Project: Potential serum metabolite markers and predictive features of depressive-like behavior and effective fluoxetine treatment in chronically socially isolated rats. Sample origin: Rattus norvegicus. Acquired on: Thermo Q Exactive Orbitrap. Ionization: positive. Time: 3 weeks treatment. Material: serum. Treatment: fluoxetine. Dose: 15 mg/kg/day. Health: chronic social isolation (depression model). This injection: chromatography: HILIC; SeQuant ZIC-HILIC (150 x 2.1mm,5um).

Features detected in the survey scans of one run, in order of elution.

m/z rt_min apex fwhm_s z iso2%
337.1708 16.77 1.4e5 23 - -
100.0721 16.77 3.1e4 126 - -
179.1281 16.83 7.7e5 17 2 -
61.0398 16.83 6.4e5 46 - -
84.0573 16.83 5.3e5 53 - -
357.2486 16.83 5.0e5 17 1 -
242.6414 16.83 8.2e4 13 - -
178.0583 16.83 6.9e4 30 - -
188.1392 16.83 6.8e4 23 - -
71.0127 16.83 2.6e4 328 - -
147.0762 16.83 2.3e4 33 - -
277.2001 16.83 2.1e4 30 - -
293.2175 16.88 1.3e6 13 1 -
169.0944 16.88 7.9e5 16 - -
347.1365 16.88 6.3e5 13 1 -
112.0755 16.88 6.2e5 16 - -
247.0368 16.88 5.2e5 13 - -
154.1232 16.88 4.2e5 16 - -
101.1072 16.88 3.3e5 16 - -
227.1132 16.88 3.1e5 13 - -
524.3701 16.88 2.3e5 20 1 -
136.0997 16.88 2.1e5 13 - -
315.1993 16.88 2.1e5 16 - -
369.2485 16.88 1.9e5 16 - -
399.1433 16.88 1.9e5 16 - -
369.1184 16.88 1.6e5 16 - -
242.0581 16.88 1.5e5 13 - -
154.1296 16.88 1.2e5 13 - -
301.2317 16.88 1.0e5 13 - -
537.2053 16.88 9.9e4 13 - -
315.1867 16.88 9.2e4 16 - -
67.0543 16.88 8.4e4 13 - -
527.2509 16.88 7.6e4 13 - -
215.0872 16.88 5.3e4 16 - -
138.0545 16.88 5.1e4 53 - -
126.0660 16.88 5.1e4 536 - -
705.2921 16.88 5.0e4 13 - -
207.0504 16.88 4.2e4 20 - -
91.0946 16.88 4.0e4 570 - -
82.0651 16.88 3.8e4 93 - -
82.0525 16.88 3.7e4 26 - -
117.0656 16.88 3.1e4 17 - -
119.0602 16.88 2.8e4 149 - -
808.5804 16.88 2.2e4 23 - -
191.0763 16.94 1.2e6 16 1 -
147.1065 16.94 1.2e6 16 - -
147.1174 16.94 1.2e6 20 - -
130.0810 16.94 6.3e5 13 - -
147.1205 16.94 4.0e5 16 - -
90.0944 16.94 3.4e5 16 - -
102.0912 16.94 3.0e5 112 - -
359.1632 16.94 2.5e5 16 - -
147.1221 16.94 2.3e5 13 - -
111.0915 16.94 2.1e5 16 - -
130.0928 16.94 1.8e5 13 - -
137.1160 16.94 1.4e5 13 - -
74.0233 16.94 1.1e5 16 - -
110.0599 16.94 9.1e4 149 - -
113.0596 16.94 7.1e4 16 - -
184.1077 16.94 6.7e4 10 - -
106.0649 16.94 6.3e4 13 - -
515.2229 16.94 4.1e4 13 - -
171.1126 16.94 3.5e4 13 - -
85.0776 16.94 3.5e4 13 - -
146.0599 16.94 3.5e4 93 - -
546.3512 16.94 3.3e4 30 - -
108.0572 16.94 2.6e4 26 - -
83.0522 16.99 1.0e5 33 - -
84.0775 16.99 4.9e4 13 - -
85.0760 16.99 2.4e4 79 - -
352.3200 16.99 2.4e4 325 - -
88.0756 17.10 1.1e6 13 - -
205.1543 17.10 3.8e5 13 - -
123.5940 17.10 1.9e5 13 - -
83.0685 17.10 6.3e4 40 - -
269.0186 17.10 4.4e4 23 - -
229.1542 17.10 3.9e4 13 - -
77.0912 17.10 2.1e4 153 - -
241.1290 17.16 1.2e6 13 1 -
132.1017 17.16 1.1e6 30 - -
128.0704 17.16 5.6e5 60 1 -
263.1108 17.16 1.3e5 13 - -
187.1439 17.16 9.0e4 13 - -
121.0683 17.16 8.1e4 13 - -
260.1962 17.16 7.8e4 10 - -
279.1543 17.16 7.4e4 17 - -
123.0913 17.16 4.6e4 33 - -
275.2070 17.16 3.5e4 20 - -
117.1020 17.16 3.2e4 46 - -
215.1250 17.16 3.0e4 70 - -
351.2114 17.16 2.9e4 17 - -
144.0806 17.16 2.6e4 66 - -
257.3027 17.16 2.0e4 86 - -
60.0446 17.22 2.7e5 16 - -
76.0393 17.22 2.1e5 308 - -
204.1339 17.22 1.5e5 13 - -
226.1158 17.22 7.8e4 13 - -
156.1381 17.22 4.6e4 234 - -
279.2018 17.22 3.5e4 13 - -
203.2227 17.22 3.5e4 136 - -
